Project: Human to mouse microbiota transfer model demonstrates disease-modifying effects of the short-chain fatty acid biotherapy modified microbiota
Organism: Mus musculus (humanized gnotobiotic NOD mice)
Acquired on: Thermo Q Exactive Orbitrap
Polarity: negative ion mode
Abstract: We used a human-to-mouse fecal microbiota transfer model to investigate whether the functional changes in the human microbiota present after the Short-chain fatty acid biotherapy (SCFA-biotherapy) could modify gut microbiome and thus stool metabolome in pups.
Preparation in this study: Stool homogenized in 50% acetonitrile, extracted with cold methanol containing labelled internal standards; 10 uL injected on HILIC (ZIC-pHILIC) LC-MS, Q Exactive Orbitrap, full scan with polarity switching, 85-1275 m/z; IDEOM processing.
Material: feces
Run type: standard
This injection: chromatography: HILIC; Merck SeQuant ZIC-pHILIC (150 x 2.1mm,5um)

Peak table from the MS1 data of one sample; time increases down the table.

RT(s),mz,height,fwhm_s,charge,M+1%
1635,313.2385,5.9e4,10,-,-
1635,287.2217,4.8e4,8,-,-
1635,123.0312,4.6e4,14,-,-
1635,87.0198,4.6e4,16,-,-
1635,146.0722,4.6e4,7,-,-
1635,178.8149,4.6e4,10,-,-
1635,238.1087,4.3e4,13,-,-
1635,136.0402,3.9e4,6,-,-
1635,127.0762,3.7e4,7,-,-
1636,220.9360,1.3e5,14,-,-
1636,257.9237,8.5e4,6,-,-
1636,160.0514,7.3e4,12,-,-
1636,173.0465,7.2e4,12,-,-
1636,199.9537,6.1e4,6,-,-
1636,90.0096,6.0e4,7,-,-
1636,243.1963,6.0e4,8,-,-
1636,496.3033,5.7e4,9,-,-
1636,396.0202,5.5e4,9,-,-
1636,143.9156,5.1e4,4,-,-
1636,314.8864,5.0e4,9,-,-
1636,127.0400,3.6e4,17,-,-
1637,185.1055,1.5e5,17,-,-
1637,286.2150,8.5e4,10,-,-
1637,213.7839,7.5e4,10,-,-
1637,152.0715,5.4e4,8,-,-
1637,118.0088,4.0e4,5,-,-
1638,256.0855,8.3e4,8,-,-
1638,255.1969,7.3e4,7,-,-
1638,215.7814,6.4e4,10,-,-
1638,194.9522,5.4e4,11,-,-
1638,624.5184,5.3e4,10,-,-
1638,186.0781,5.3e4,6,-,-
1638,192.1030,4.5e4,8,-,-
1639,320.8956,8.3e4,12,-,-
1639,176.9358,8.0e4,15,-,-
1639,177.0780,6.5e4,12,-,-
1639,194.8554,6.2e4,13,-,-
1639,104.9999,5.8e4,16,-,-
1639,196.8530,5.1e4,10,-,-
1639,165.0780,5.1e4,6,-,-
1639,221.8745,3.9e4,7,-,-
1640,166.0088,1.4e5,17,-,-
1640,213.9637,9.7e4,8,-,-
1640,135.0449,6.3e4,17,-,-
1640,190.0733,4.6e4,8,-,-
1642,138.9875,9.6e4,17,-,-
1642,157.0868,8.8e4,11,-,-
1643,101.0606,1.3e5,49,-,-
1643,255.2100,9.5e4,6,-,-
1644,169.8339,1.4e5,14,-,-
1644,251.1647,9.7e4,9,-,-
1644,221.1656,7.8e4,13,-,-
1644,168.0571,6.5e4,9,-,-
1645,488.8764,1.4e5,17,-,-
1645,171.0670,1.2e5,17,-,-
1645,159.0671,1.2e5,16,-,-
1645,290.1758,1.0e5,12,-,-
1645,157.0513,8.8e4,17,-,-
1645,242.2204,8.5e4,40,-,-
1645,194.0820,7.0e4,7,-,-
1646,167.8365,1.4e5,11,-,-
1646,534.2555,1.3e5,22,-,-
1646,238.1277,1.4e5,27,-,-
1646,209.1546,1.3e5,19,-,-
1646,223.1339,1.1e5,23,-,-
1646,225.1840,1.0e5,17,-,-
1646,213.1606,9.7e4,18,-,-
1646,249.1496,6.0e4,24,-,-
1647,212.0750,1.5e5,17,-,-
1647,263.1296,1.4e5,7,-,-
1647,206.1546,1.3e5,20,-,-
1647,283.2474,1.2e5,17,-,-
1647,391.2961,1.1e5,22,-,-
1647,87.0450,1.1e5,24,-,-
1647,301.2383,1.1e5,14,-,-
1647,241.1921,1.1e5,18,-,-
1647,397.2255,9.6e4,17,-,-
1648,150.0018,1.5e5,9,-,-
1648,253.1441,1.2e5,19,-,-
1648,239.1399,1.2e5,54,-,-
1648,155.0824,8.7e4,6,-,-
1649,385.2338,1.2e5,10,-,-
1649,355.1872,1.1e5,22,-,-
1649,143.0824,8.6e4,20,-,-
1650,271.1664,1.4e5,18,-,-
1650,297.1530,1.1e5,8,-,-
1650,92.0657,6.9e4,35,-,-
1651,170.1185,1.4e5,14,-,-
1651,135.9449,1.0e5,24,-,-
1651,198.1863,7.2e4,24,-,-
1651,256.2505,7.1e4,6,-,-
1652,198.0594,1.5e5,19,-,-
1652,171.1025,1.0e5,36,-,-
1652,287.1611,9.8e4,15,-,-
1653,700.4807,1.5e5,61,-,-
1653,255.2105,9.3e4,7,-,-
1654,153.0375,1.4e5,12,-,-
1654,788.5448,1.2e5,12,-,-
1654,783.4589,1.2e5,24,-,-
1654,965.6619,1.0e5,59,-,-
1654,557.2915,9.0e4,42,-,-
1655,232.0437,1.1e5,22,-,-
1655,251.1484,9.7e4,25,-,-
1656,738.5114,1.2e5,21,-,-
1656,618.3884,8.6e4,15,-,-
1656,194.0820,8.6e4,8,-,-
1657,382.2060,1.5e5,23,-,-
1657,118.0088,6.3e4,30,-,-
1658,451.2627,1.2e5,6,-,-
1658,301.2388,9.7e4,8,-,-
1658,100.9820,8.7e4,7,-,-
1658,491.3076,5.6e4,6,-,-
1659,223.1815,1.1e5,14,-,-
1659,172.9578,9.0e4,20,-,-
1659,255.1970,6.2e4,7,-,-
1660,164.0352,9.7e4,18,-,-
1660,255.2773,7.1e4,13,-,-
1662,152.0716,8.1e4,7,-,-
1662,124.0515,7.1e4,14,-,-
1662,716.4707,6.3e4,11,-,-
1664,255.2054,1.3e5,17,-,-
1665,495.2917,1.5e5,65,-,-
1665,139.0070,4.2e4,6,-,-
1666,165.0191,6.8e4,35,-,-
1666,223.1340,4.6e4,4,-,-
1667,579.2757,8.7e4,37,-,-
1667,298.1900,6.7e4,21,-,-
1667,287.1614,5.4e4,43,-,-
1668,155.0825,6.7e4,15,-,-
1668,115.0511,3.6e4,7,-,-
1669,845.4591,8.9e4,33,-,-
1670,107.0362,1.3e5,4,-,-
1670,91.0300,9.4e4,16,-,-
1670,111.0562,6.2e4,14,-,-
1670,99.0198,5.9e4,5,-,-
1670,784.4635,5.5e4,8,-,-
1670,220.1786,4.9e4,18,-,-
1671,238.1084,7.1e4,23,-,-
1671,294.1346,5.9e4,50,-,-
1671,140.0715,5.6e4,7,-,-
1672,105.9358,8.3e4,43,-,-
1672,513.8303,6.0e4,6,-,-
1673,118.9418,7.6e4,29,-,-
1673,200.9417,6.7e4,30,-,-
1673,113.0355,6.7e4,36,-,-
1673,846.4614,5.0e4,6,-,-
1673,110.0245,4.0e4,6,-,-
1673,122.0245,3.8e4,8,-,-
1674,397.2260,7.0e4,26,-,-
1674,517.2733,5.6e4,12,-,-
1674,597.3118,4.1e4,6,-,-
1674,224.9061,3.7e4,6,-,-
1675,99.0198,4.8e4,18,-,-
1676,236.1739,5.1e4,7,-,-
1676,481.3307,4.5e4,7,-,-
1676,150.0672,3.5e4,9,-,-
1677,283.2475,4.9e4,5,-,-
1677,144.9812,4.7e4,21,-,-
1677,134.9610,4.3e4,11,-,-
1678,271.0610,5.4e4,47,-,-
1678,158.9344,4.8e4,8,-,-
1678,286.0783,4.0e4,8,-,-
1679,416.8413,1.0e5,20,-,-
1679,784.4622,6.3e4,9,-,-
1679,170.0281,4.8e4,15,-,-
1680,136.0515,7.9e4,7,-,-
1680,451.3937,7.5e4,9,-,-
1680,164.8997,7.3e4,19,-,-
1680,130.0408,4.4e4,9,-,-
1681,146.0246,5.0e4,11,-,-
1681,157.0868,3.7e4,9,-,-
1683,328.8791,1.3e5,30,-,-
1683,440.8595,1.1e5,33,-,-
1683,517.3325,9.9e4,52,-,-
1683,131.0358,7.0e4,16,-,-
1683,110.0357,5.3e4,6,-,-
1683,134.0360,3.8e4,6,-,-
1684,220.1358,3.7e4,11,-,-
1685,89.0243,6.9e4,89,-,-
1685,805.4402,5.4e4,17,-,-
1685,297.1529,4.6e4,6,-,-
1686,110.0245,3.7e4,6,-,-
1687,759.4207,3.2e4,6,-,-
1688,309.1222,6.9e4,37,-,-
1688,417.9752,5.9e4,11,-,-
1688,120.0453,5.3e4,17,-,-
1689,283.2473,5.8e4,21,-,-
1689,620.2917,4.1e4,8,-,-
1690,262.9070,8.9e4,33,-,-
1690,225.1521,8.7e4,19,-,-
1690,763.4817,7.7e4,7,-,-
1690,227.1926,6.7e4,8,-,-
1690,98.0247,4.4e4,6,-,-
1690,280.2362,3.9e4,11,-,-
1690,903.6619,3.9e4,15,-,-
1690,134.9610,3.7e4,7,-,-
1691,135.0451,4.7e4,26,-,-
1692,163.0511,8.7e4,28,-,-
1692,394.8511,7.1e4,24,-,-
1692,136.0514,5.2e4,6,-,-
1692,101.9888,4.8e4,20,-,-
1692,85.9994,4.1e4,10,-,-
1692,178.9983,3.8e4,9,-,-
1692,118.0088,3.5e4,8,-,-
1693,188.9471,4.1e4,8,-,-
1694,517.2744,5.1e4,19,-,-
1694,297.1529,4.5e4,26,-,-
1695,506.8314,7.4e4,33,-,-
1695,484.8499,5.1e4,15,-,-
1696,127.8972,1.2e5,39,-,-
1696,140.0715,4.7e4,37,-,-
1696,157.0868,4.2e4,6,-,-
1696,143.0824,3.9e4,36,-,-
1697,132.8677,1.1e5,31,-,-
1697,143.0711,4.4e4,24,-,-
1697,456.8322,3.7e4,8,-,-
1697,136.8626,3.0e4,11,-,-
1698,738.5113,5.5e4,23,-,-
1698,293.1936,4.7e4,24,-,-
1699,145.0514,1.1e5,6,-,-
1699,101.9806,9.4e4,13,-,-
1699,163.0622,7.4e4,15,-,-
1699,148.0516,5.1e4,18,-,-
1699,124.0514,5.0e4,7,-,-
1699,121.0406,4.6e4,27,-,-
1699,118.0409,4.0e4,8,-,-
1699,419.8734,4.0e4,7,-,-
1700,513.2878,5.4e4,6,-,-
1700,286.0785,5.2e4,10,-,-
1701,534.2552,1.1e5,22,-,-
1701,170.1186,6.3e4,31,-,-
1701,185.1545,6.2e4,22,-,-
1701,759.4204,5.9e4,18,-,-
1701,139.0069,4.4e4,27,-,-
1702,214.8326,8.3e4,11,-,-
1702,286.1772,6.1e4,16,-,-
1702,102.0558,5.8e4,33,-,-
1702,249.1495,4.9e4,21,-,-
1703,146.0246,5.6e4,18,-,-
1703,97.0406,5.0e4,44,-,-
1703,128.0352,5.0e4,15,-,-
1703,619.2922,4.8e4,35,-,-
1703,158.9117,4.6e4,21,-,-
1703,127.9481,4.1e4,20,-,-
1703,92.0656,3.9e4,15,-,-
1703,170.9967,3.8e4,20,-,-
1704,532.2576,1.2e5,19,-,-
1704,134.8651,8.1e4,32,-,-
1704,788.5416,6.7e4,21,-,-
1704,228.9111,4.7e4,11,-,-
1704,823.4765,4.7e4,26,-,-
1704,212.8346,4.5e4,33,-,-
1704,87.8555,3.5e4,24,-,-
1704,213.1605,3.4e4,13,-,-
1705,142.9171,7.2e4,24,-,-
1705,140.9191,7.0e4,31,-,-
1705,178.9985,6.0e4,14,-,-
1705,558.2895,4.4e4,6,-,-
1705,361.2128,4.1e4,12,-,-
1705,169.8341,3.5e4,9,-,-
1706,163.1127,5.4e4,34,-,-
1706,151.0397,4.8e4,10,-,-
1706,135.9450,4.5e4,6,-,-
1706,210.1133,3.3e4,11,-,-
1706,172.9700,3.0e4,9,-,-
1706,253.1443,3.8e4,15,-,-
1706,966.6617,3.7e4,13,-,-
1706,172.9578,3.5e4,19,-,-
1707,255.2051,6.9e4,16,-,-
1707,716.4727,6.2e4,26,-,-
1707,98.0246,4.5e4,65,-,-
1708,131.0357,5.6e4,9,-,-
1708,130.0870,3.9e4,8,-,-
1708,160.9112,3.8e4,12,-,-
1708,120.0453,3.8e4,16,-,-
1708,805.4413,3.3e4,15,-,-
1708,255.2686,3.2e4,5,-,-
1708,100.9881,3.0e4,9,-,-
1709,242.2203,5.4e4,12,-,-
1710,123.9886,9.6e4,23,-,-
1710,255.1883,3.7e4,13,-,-
1710,144.0452,3.1e4,8,-,-
1710,280.2365,3.1e4,6,-,-
1711,763.4666,5.4e4,12,-,-
1711,255.1973,4.5e4,10,-,-
1713,251.0315,4.4e4,64,-,-
1714,397.2258,4.2e4,20,-,-
1714,701.5085,3.4e4,9,-,-
1716,95.9800,1.2e5,22,-,-
1716,273.0761,4.1e4,66,-,-
1716,134.0471,3.1e4,33,-,-
1718,134.0359,6.6e4,6,-,-
1718,124.0514,4.7e4,7,-,-
1718,175.0623,3.3e4,9,-,-
1719,145.0516,7.8e4,7,-,-
1719,136.0515,7.7e4,5,-,-
1719,151.9975,6.9e4,16,-,-
1719,163.0620,6.6e4,5,-,-
1719,120.0565,5.8e4,18,-,-
1719,138.0671,5.3e4,5,-,-
1719,121.0518,4.8e4,5,-,-
1719,133.0518,4.0e4,12,-,-
1719,95.0249,3.8e4,9,-,-
1719,105.0457,3.5e4,4,-,-
1719,115.0511,3.5e4,9,-,-
1719,147.0672,3.2e4,28,-,-
1719,186.0779,3.1e4,18,-,-
1721,151.0052,1.1e5,19,-,-
1722,169.9286,1.1e5,87,-,-
1722,214.8326,3.8e4,49,-,-
1722,122.9465,3.4e4,26,-,-
1725,107.0442,4.5e4,7,-,-
1731,206.9291,3.0e4,21,-,-
1732,92.0253,7.4e4,6,-,-
1732,94.9926,5.7e4,7,-,-
1732,122.0359,5.2e4,5,-,-
1732,108.0204,3.2e4,5,-,-
1732,107.0249,3.2e4,4,-,-
1733,133.0519,3.7e4,15,-,-
1737,186.9584,4.8e4,56,-,-
1741,94.9927,4.2e4,21,-,-
1741,398.8869,3.5e4,30,-,-
1741,396.9884,3.1e4,46,-,-
1742,252.9301,5.8e4,64,-,-
1744,358.8939,5.6e4,68,-,-
1744,292.9223,5.4e4,49,-,-
1748,146.9612,3.2e4,55,-,-
1749,356.9960,4.1e4,83,-,-
1752,247.9376,5.0e4,105,-,-
1753,100.9880,3.2e4,15,-,-
1758,100.9460,3.0e4,25,-,-
1761,98.9489,6.9e4,25,-,-
1764,107.0361,1.1e5,5,-,-
1772,119.9468,3.6e4,102,-,-
1784,136.0516,1.2e5,4,-,-
1784,132.0566,1.1e5,5,-,-
1784,91.0300,1.0e5,4,-,-
1784,145.0516,1.0e5,4,-,-
1784,163.0623,9.3e4,4,-,-
1784,92.0253,9.0e4,4,-,-
1784,110.0358,8.8e4,4,-,-
1784,148.0515,8.2e4,4,-,-
1784,121.0518,8.0e4,4,-,-
1784,97.0406,7.2e4,9,-,-
1784,122.0360,7.2e4,4,-,-
1784,150.0671,6.7e4,4,-,-
1784,138.0670,6.4e4,4,-,-
1784,134.0359,5.8e4,5,-,-
1784,130.0409,5.2e4,4,-,-
1784,105.0457,4.6e4,4,-,-
1784,162.0672,4.0e4,12,-,-
1784,118.0409,4.0e4,29,-,-
1784,177.0782,3.9e4,16,-,-
1784,147.0674,3.7e4,11,-,-
1784,107.0249,3.3e4,6,-,-
1784,175.0622,3.1e4,37,-,-
1788,133.0518,4.3e4,7,-,-
1805,107.0442,5.2e4,6,-,-
1805,121.0519,4.8e4,9,-,-
1805,131.0357,4.3e4,20,-,-
1805,133.0518,3.8e4,16,-,-
1822,98.9667,9.5e4,94,-,-
1827,132.0566,1.2e5,4,-,-
1827,145.0515,9.3e4,4,-,-
1827,107.0442,5.5e4,6,-,-
1827,186.0782,5.0e4,5,-,-
1835,90.9712,1.2e5,82,-,-
1854,90.9712,1.2e5,14,-,-
1858,132.0566,1.3e5,8,-,-
1858,145.0517,8.3e4,11,-,-
1858,130.0409,5.6e4,12,-,-
1858,148.0515,5.3e4,6,-,-
1858,107.0442,4.8e4,10,-,-
1858,147.0674,4.0e4,7,-,-
1858,175.0622,3.1e4,10,-,-
1861,98.9667,8.4e4,61,-,-
1862,100.9880,3.1e4,9,-,-
1879,132.0566,1.3e5,4,-,-
1879,145.0517,1.3e5,4,-,-
1879,136.0515,1.3e5,4,-,-
1879,163.0624,1.1e5,4,-,-
1879,111.0562,1.1e5,4,-,-
1879,92.0253,1.0e5,4,-,-
1879,120.0566,8.8e4,9,-,-
1879,148.0516,8.7e4,4,-,-
1879,133.0519,7.8e4,4,-,-
1879,150.0672,7.5e4,4,-,-
1879,134.0360,7.4e4,4,-,-
1879,131.0359,7.2e4,4,-,-
1879,110.0359,7.2e4,5,-,-
1879,122.0360,7.0e4,4,-,-
1879,130.0409,6.7e4,4,-,-
1879,121.0518,6.5e4,4,-,-
1879,186.0781,6.0e4,5,-,-
1879,105.0458,5.5e4,5,-,-
1879,118.0410,5.0e4,4,-,-
1879,162.0673,4.4e4,5,-,-
1879,177.0783,4.3e4,7,-,-
1879,173.0828,3.7e4,9,-,-
1879,198.0781,3.2e4,10,-,-
1889,90.9712,1.4e5,37,-,-
1899,107.0361,1.2e5,5,-,-
1907,288.8852,3.1e4,14,-,-
